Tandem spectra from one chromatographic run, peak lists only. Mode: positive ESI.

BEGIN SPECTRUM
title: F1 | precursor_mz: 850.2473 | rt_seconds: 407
371.100,"100"
355.070,"59"
281.051,"43"
299.063,"43"
445.119,"39"
373.098,"33"
429.094,"27"
285.012,"24"
184.077,"24"
356.071,"23"
207.036,"21"
446.125,"20"
359.037,"19"
223.066,"18"
300.064,"18"
780.536,"18"
341.018,"18"
372.105,"17"
266.997,"16"
341.987,"16"
225.044,"15"
519.145,"15"
522.656,"14"
335.227,"13"
722.428,"13"
283.051,"13"
177.953,"13"
190.903,"11"
782.559,"10"
402.897,"10"
416.014,"10"
503.114,"10"
519.630,"10"
732.296,"10"
581.128,"10"
678.484,"10"
END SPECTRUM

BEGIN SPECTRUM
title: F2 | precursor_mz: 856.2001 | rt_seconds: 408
856.206,"100"
357.062,"29"
371.102,"28"
429.090,"20"
373.099,"17"
355.079,"16"
304.801,"12"
288.835,"12"
356.088,"10"
372.104,"10"
224.065,"10"
446.117,"10"
447.119,"10"
355.152,"10"
505.096,"10"
693.452,"10"
431.095,"9"
343.099,"9"
296.103,"9"
798.522,"9"
241.094,"8"
283.973,"8"
344.015,"8"
744.822,"8"
359.860,"7"
785.072,"7"
144.001,"7"
542.999,"7"
301.058,"7"
524.927,"7"
602.486,"7"
619.515,"7"
785.329,"7"
305.032,"7"
361.033,"7"
374.099,"7"
END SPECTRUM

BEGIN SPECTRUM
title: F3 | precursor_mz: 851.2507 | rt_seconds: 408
355.072,"100"
371.102,"89"
372.102,"67"
299.064,"44"
223.067,"24"
357.075,"24"
445.121,"23"
782.559,"21"
297.070,"19"
577.146,"18"
227.092,"18"
342.773,"18"
781.560,"17"
162.053,"17"
401.261,"17"
782.516,"16"
382.391,"16"
723.492,"16"
780.550,"16"
366.816,"15"
284.811,"15"
381.112,"15"
783.569,"15"
257.921,"15"
386.784,"15"
688.919,"14"
225.039,"14"
282.799,"14"
429.120,"14"
208.036,"13"
373.089,"13"
447.124,"13"
614.897,"13"
685.721,"13"
404.718,"13"
430.093,"13"
END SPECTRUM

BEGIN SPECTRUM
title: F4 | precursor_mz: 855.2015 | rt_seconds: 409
855.204,"100"
389.117,"15"
299.061,"14"
430.103,"14"
793.543,"12"
218.923,"12"
783.554,"12"
371.094,"11"
300.089,"10"
358.008,"10"
852.210,"10"
228.120,"10"
502.317,"10"
853.237,"10"
544.929,"9"
255.973,"9"
448.125,"9"
475.342,"9"
265.984,"9"
329.890,"9"
724.512,"9"
532.929,"9"
277.965,"8"
357.062,"8"
504.126,"8"
148.979,"8"
184.074,"8"
190.906,"8"
239.015,"8"
276.815,"8"
445.121,"8"
356.077,"8"
548.734,"8"
374.098,"8"
631.547,"8"
284.814,"7"
END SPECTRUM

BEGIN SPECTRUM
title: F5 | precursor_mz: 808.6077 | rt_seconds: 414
184.074,"100"
625.512,"38"
603.546,"32"
750.519,"24"
749.500,"19"
806.566,"16"
218.923,"12"
805.667,"11"
626.514,"11"
90.979,"10"
312.032,"10"
498.371,"10"
284.814,"9"
185.073,"9"
640.950,"9"
748.217,"9"
216.925,"8"
507.247,"8"
628.186,"8"
650.475,"8"
805.543,"8"
241.948,"8"
354.269,"8"
87.097,"8"
552.348,"8"
604.543,"8"
627.511,"8"
640.857,"8"
342.206,"7"
531.703,"7"
237.113,"7"
497.389,"7"
621.482,"7"
693.074,"7"
396.736,"7"
453.784,"7"
END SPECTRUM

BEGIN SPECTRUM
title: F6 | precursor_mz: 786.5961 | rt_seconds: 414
184.075,"100"
786.600,"37"
782.574,"8"
185.077,"6"
784.588,"5"
724.506,"4"
600.514,"3"
783.193,"3"
783.566,"3"
146.986,"3"
524.365,"3"
412.772,"3"
86.096,"3"
496.195,"2"
577.511,"2"
190.895,"2"
520.311,"2"
256.821,"2"
533.127,"2"
242.920,"2"
527.832,"2"
660.472,"2"
124.084,"2"
186.958,"2"
276.077,"2"
623.540,"2"
334.890,"1"
579.514,"1"
616.936,"1"
196.866,"1"
619.197,"1"
158.095,"1"
264.850,"1"
448.833,"1"
453.024,"1"
324.992,"1"
END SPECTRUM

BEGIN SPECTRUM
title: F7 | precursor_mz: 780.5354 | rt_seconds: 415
184.076,"100"
146.984,"38"
721.484,"37"
723.488,"24"
206.899,"22"
722.480,"22"
776.521,"21"
658.604,"19"
709.407,"18"
577.534,"17"
347.411,"16"
578.505,"16"
358.774,"16"
392.285,"15"
225.013,"14"
387.291,"14"
472.954,"14"
299.057,"14"
715.623,"14"
107.969,"13"
373.102,"13"
439.327,"13"
453.089,"13"
777.164,"13"
736.523,"13"
369.068,"12"
382.979,"12"
611.040,"12"
250.046,"12"
457.144,"12"
282.049,"11"
324.931,"11"
426.823,"11"
293.143,"11"
311.895,"11"
369.110,"11"
END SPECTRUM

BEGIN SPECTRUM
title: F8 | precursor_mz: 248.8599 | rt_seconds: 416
124.089,"100"
206.146,"16"
80.946,"15"
125.095,"15"
189.120,"14"
166.121,"7"
139.097,"7"
202.160,"6"
165.123,"6"
80.921,"5"
END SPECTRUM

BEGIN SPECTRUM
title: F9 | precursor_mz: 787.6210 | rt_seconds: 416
184.074,"100"
185.077,"10"
784.569,"6"
724.493,"4"
600.502,"3"
284.915,"3"
785.605,"2"
124.998,"2"
124.086,"2"
783.578,"2"
784.032,"2"
226.951,"2"
216.918,"2"
391.137,"2"
558.685,"2"
197.199,"2"
309.066,"2"
551.153,"2"
764.567,"2"
784.749,"2"
206.894,"2"
507.352,"2"
784.187,"2"
122.098,"1"
293.877,"1"
310.811,"1"
722.409,"1"
86.094,"1"
215.095,"1"
285.821,"1"
342.775,"1"
417.225,"1"
483.004,"1"
191.062,"1"
570.394,"1"
266.848,"1"
END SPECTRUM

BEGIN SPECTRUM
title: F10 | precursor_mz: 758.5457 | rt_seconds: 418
184.075,"100"
185.081,"6"
284.815,"3"
184.036,"3"
184.975,"3"
140.070,"2"
319.229,"2"
186.076,"2"
146.981,"2"
86.098,"2"
756.475,"2"
245.108,"2"
484.893,"2"
238.119,"2"
245.860,"2"
354.247,"2"
367.338,"2"
218.916,"2"
142.146,"2"
186.889,"2"
502.327,"2"
695.075,"2"
129.989,"2"
357.195,"2"
421.347,"2"
378.814,"2"
132.990,"2"
557.021,"2"
755.463,"2"
686.573,"2"
284.790,"2"
745.388,"2"
244.856,"2"
525.106,"2"
600.669,"1"
421.789,"1"
END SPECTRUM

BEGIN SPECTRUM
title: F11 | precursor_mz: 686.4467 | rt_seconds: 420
686.437,"100"
339.989,"14"
218.919,"12"
307.805,"12"
392.800,"11"
430.922,"11"
179.070,"10"
273.082,"10"
570.412,"10"
231.072,"10"
188.905,"9"
201.053,"9"
396.869,"9"
339.158,"8"
474.363,"8"
565.938,"8"
311.126,"7"
198.867,"7"
633.400,"7"
659.163,"7"
282.818,"7"
379.001,"7"
339.819,"7"
438.767,"7"
683.158,"7"
642.973,"6"
292.904,"6"
325.156,"6"
371.215,"6"
322.763,"6"
386.907,"6"
226.951,"6"
293.141,"6"
683.447,"6"
216.925,"5"
648.382,"5"
END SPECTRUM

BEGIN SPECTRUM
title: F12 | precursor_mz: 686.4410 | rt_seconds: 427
686.433,"100"
80.947,"21"
631.485,"14"
225.045,"12"
283.021,"12"
682.954,"10"
132.056,"9"
185.048,"9"
147.998,"9"
162.054,"9"
217.952,"9"
381.187,"9"
448.831,"9"
280.098,"9"
684.516,"9"
352.906,"9"
656.155,"9"
296.862,"8"
300.861,"8"
321.159,"8"
306.822,"8"
276.233,"8"
286.986,"8"
544.040,"8"
684.637,"8"
429.093,"7"
436.968,"7"
639.844,"7"
334.941,"7"
518.736,"7"
352.809,"6"
519.195,"6"
452.834,"6"
540.294,"6"
595.985,"6"
295.113,"6"
END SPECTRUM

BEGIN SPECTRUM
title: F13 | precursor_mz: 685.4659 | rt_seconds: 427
439.006,"100"
326.892,"96"
460.684,"63"
335.811,"61"
459.557,"61"
82.945,"60"
568.393,"58"
320.235,"56"
431.100,"56"
453.012,"56"
528.365,"56"
301.285,"54"
218.920,"53"
264.994,"53"
327.229,"53"
190.905,"51"
459.952,"49"
158.952,"47"
518.065,"47"
521.296,"47"
530.961,"47"
683.412,"46"
277.927,"44"
683.636,"44"
270.207,"42"
619.535,"42"
682.362,"42"
282.834,"40"
458.654,"40"
369.220,"39"
371.364,"39"
430.975,"39"
683.526,"39"
245.006,"37"
520.738,"37"
355.080,"35"
END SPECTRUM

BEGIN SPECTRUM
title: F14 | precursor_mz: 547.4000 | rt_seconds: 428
545.400,"100"
545.361,"78"
83.025,"77"
531.092,"56"
211.027,"55"
148.920,"52"
196.962,"50"
380.840,"48"
208.965,"47"
213.985,"47"
142.893,"45"
296.328,"45"
313.851,"45"
305.110,"44"
482.662,"44"
304.993,"42"
353.963,"42"
379.194,"42"
196.858,"41"
306.147,"41"
308.888,"39"
366.408,"39"
412.709,"39"
216.931,"36"
305.141,"36"
355.177,"36"
296.868,"34"
298.344,"31"
267.048,"30"
443.224,"27"
END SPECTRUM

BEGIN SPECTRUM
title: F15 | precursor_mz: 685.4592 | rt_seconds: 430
226.950,"100"
642.651,"96"
208.912,"80"
510.022,"80"
275.894,"78"
404.162,"78"
682.547,"76"
232.915,"70"
429.087,"68"
316.826,"66"
683.445,"66"
198.841,"64"
216.921,"64"
242.845,"64"
299.056,"64"
300.134,"64"
250.188,"60"
327.122,"60"
432.963,"60"
132.987,"58"
206.920,"58"
324.941,"58"
129.985,"56"
230.002,"56"
356.183,"56"
469.328,"56"
570.411,"56"
264.854,"54"
323.903,"54"
569.659,"54"
342.010,"52"
408.907,"52"
683.707,"52"
412.721,"50"
463.203,"50"
283.840,"48"
END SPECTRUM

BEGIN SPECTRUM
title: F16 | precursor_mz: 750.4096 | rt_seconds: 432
709.381,"100"
710.382,"60"
711.376,"49"
712.377,"45"
748.433,"16"
226.967,"15"
294.955,"13"
302.942,"13"
469.000,"13"
747.449,"13"
90.967,"12"
245.953,"11"
316.853,"11"
393.303,"11"
702.557,"11"
417.010,"11"
147.051,"11"
464.139,"11"
467.189,"11"
385.180,"10"
181.878,"10"
216.932,"10"
386.994,"10"
632.451,"10"
730.924,"9"
351.104,"9"
286.983,"9"
677.338,"9"
565.536,"8"
290.971,"7"
566.257,"7"
441.887,"7"
449.910,"7"
463.233,"7"
527.023,"7"
543.945,"7"
END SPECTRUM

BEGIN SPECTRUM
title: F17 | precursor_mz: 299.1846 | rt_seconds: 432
299.185,"100"
184.893,"13"
282.295,"10"
253.194,"8"
211.111,"7"
240.874,"7"
90.977,"6"
258.888,"5"
END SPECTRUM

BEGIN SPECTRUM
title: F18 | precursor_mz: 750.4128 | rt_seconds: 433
709.379,"100"
711.388,"51"
710.383,"33"
712.389,"28"
693.349,"19"
80.948,"11"
255.946,"10"
687.025,"10"
625.761,"9"
156.003,"9"
248.872,"9"
82.946,"8"
213.987,"8"
470.750,"8"
413.820,"8"
748.002,"8"
301.115,"7"
129.944,"7"
291.224,"7"
632.445,"7"
244.166,"7"
392.310,"7"
176.996,"7"
296.800,"7"
417.815,"7"
477.229,"7"
683.164,"7"
399.906,"6"
264.161,"6"
576.716,"6"
587.545,"6"
488.192,"6"
695.335,"6"
599.246,"6"
627.934,"6"
689.579,"6"
END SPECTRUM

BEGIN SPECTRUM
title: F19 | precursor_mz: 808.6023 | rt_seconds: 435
184.076,"100"
625.511,"45"
749.493,"32"
626.523,"30"
146.982,"30"
140.074,"22"
398.816,"21"
208.904,"21"
603.530,"20"
715.847,"20"
260.826,"20"
449.841,"20"
709.738,"20"
323.116,"19"
372.329,"19"
250.053,"17"
396.728,"17"
806.559,"17"
175.035,"17"
189.167,"17"
613.478,"16"
626.599,"16"
804.900,"16"
86.099,"16"
623.517,"16"
686.583,"16"
310.831,"15"
392.868,"14"
226.956,"14"
750.518,"14"
358.804,"13"
484.453,"13"
569.388,"13"
213.014,"12"
303.904,"12"
726.968,"12"
END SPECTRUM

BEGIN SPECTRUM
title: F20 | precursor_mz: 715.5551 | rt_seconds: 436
647.560,"100"
226.950,"27"
648.558,"26"
381.292,"17"
497.275,"11"
90.977,"11"
713.516,"9"
493.043,"9"
342.775,"8"
458.697,"8"
674.983,"8"
554.792,"8"
537.993,"8"
649.566,"8"
440.953,"7"
713.630,"7"
369.195,"7"
342.972,"7"
391.241,"7"
80.943,"7"
268.914,"7"
346.977,"7"
353.271,"7"
328.943,"6"
381.142,"6"
383.174,"6"
402.820,"6"
611.468,"6"
647.405,"6"
647.435,"6"
358.764,"6"
560.524,"6"
269.001,"6"
424.746,"6"
462.755,"6"
314.948,"6"
END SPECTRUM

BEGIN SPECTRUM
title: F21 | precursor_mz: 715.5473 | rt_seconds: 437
647.557,"100"
648.565,"39"
216.924,"15"
237.113,"9"
384.846,"9"
414.347,"9"
218.928,"9"
303.078,"9"
649.570,"8"
410.749,"8"
370.352,"7"
498.813,"7"
573.819,"7"
481.931,"6"
237.088,"6"
669.544,"6"
182.896,"6"
415.201,"6"
383.047,"5"
713.453,"5"
392.883,"5"
649.524,"5"
208.897,"5"
294.944,"5"
286.907,"5"
488.411,"5"
543.990,"5"
648.511,"5"
303.914,"4"
337.793,"4"
359.287,"4"
550.910,"4"
587.529,"4"
694.535,"4"
365.025,"4"
420.883,"4"
END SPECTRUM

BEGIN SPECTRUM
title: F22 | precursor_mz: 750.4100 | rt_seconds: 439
709.376,"100"
711.380,"62"
710.380,"46"
712.386,"24"
693.350,"19"
387.219,"8"
184.081,"7"
631.428,"7"
331.144,"6"
695.359,"6"
219.096,"6"
694.355,"6"
317.061,"6"
431.115,"6"
251.085,"6"
487.186,"6"
471.144,"5"
489.181,"5"
472.154,"5"
505.207,"5"
147.120,"5"
696.364,"4"
750.410,"4"
679.318,"4"
710.485,"4"
653.309,"4"
173.136,"4"
490.192,"4"
388.222,"3"
648.744,"3"
215.008,"3"
239.036,"3"
711.110,"3"
201.056,"3"
237.105,"3"
707.258,"3"
END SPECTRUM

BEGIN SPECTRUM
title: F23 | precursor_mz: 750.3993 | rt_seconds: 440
709.380,"100"
710.390,"50"
711.374,"45"
712.383,"24"
693.352,"16"
695.355,"10"
713.380,"8"
694.342,"7"
216.926,"6"
331.147,"5"
696.336,"5"
487.190,"4"
750.402,"4"
566.731,"3"
417.101,"3"
473.156,"3"
269.104,"3"
265.108,"3"
193.102,"3"
360.766,"3"
585.440,"3"
353.178,"3"
709.658,"3"
416.780,"3"
701.792,"3"
329.176,"3"
432.133,"3"
557.789,"3"
106.964,"2"
243.069,"2"
365.977,"2"
462.488,"2"
476.910,"2"
656.303,"2"
191.900,"2"
512.845,"2"
END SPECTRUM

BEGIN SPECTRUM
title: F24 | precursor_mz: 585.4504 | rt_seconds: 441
585.451,"100"
82.946,"14"
157.085,"11"
177.093,"9"
437.361,"9"
458.202,"9"
536.517,"9"
299.128,"8"
341.930,"8"
327.275,"7"
583.298,"7"
402.719,"7"
266.956,"7"
281.844,"7"
186.931,"7"
216.915,"6"
282.279,"6"
336.859,"6"
414.843,"6"
421.983,"6"
80.945,"6"
351.043,"6"
514.029,"5"
583.360,"5"
133.063,"5"
352.797,"5"
472.057,"5"
529.385,"5"
185.890,"5"
528.390,"5"
140.074,"5"
219.920,"5"
312.945,"5"
378.862,"5"
583.211,"5"
372.898,"4"
END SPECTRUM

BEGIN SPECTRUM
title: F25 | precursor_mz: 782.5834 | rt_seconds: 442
184.075,"100"
146.984,"26"
780.551,"18"
723.500,"9"
647.566,"7"
648.560,"7"
216.924,"6"
86.096,"6"
779.660,"6"
90.975,"5"
478.861,"4"
257.232,"4"
599.525,"4"
577.509,"4"
600.508,"4"
190.919,"4"
329.927,"4"
441.248,"4"
597.482,"4"
424.872,"4"
185.079,"4"
545.374,"3"
158.966,"3"
344.859,"3"
721.484,"3"
448.857,"3"
276.056,"3"
333.192,"3"
589.412,"3"
298.993,"3"
323.122,"3"
466.919,"3"
780.051,"3"
556.207,"3"
617.491,"3"
460.779,"2"
END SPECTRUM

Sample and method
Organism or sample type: Homo sapiens
Acquired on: maXis
Study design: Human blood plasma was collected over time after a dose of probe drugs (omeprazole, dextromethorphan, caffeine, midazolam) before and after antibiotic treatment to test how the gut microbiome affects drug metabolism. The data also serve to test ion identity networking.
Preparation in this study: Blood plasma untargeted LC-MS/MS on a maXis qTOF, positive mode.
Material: blood plasma
Clinical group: after antibiotics
Treatment: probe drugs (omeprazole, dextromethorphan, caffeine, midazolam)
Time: 240 min after dosing
Method: LC-MS/MS positive mode maXis
Title: INN - Drug Metabolism Blood
MassIVE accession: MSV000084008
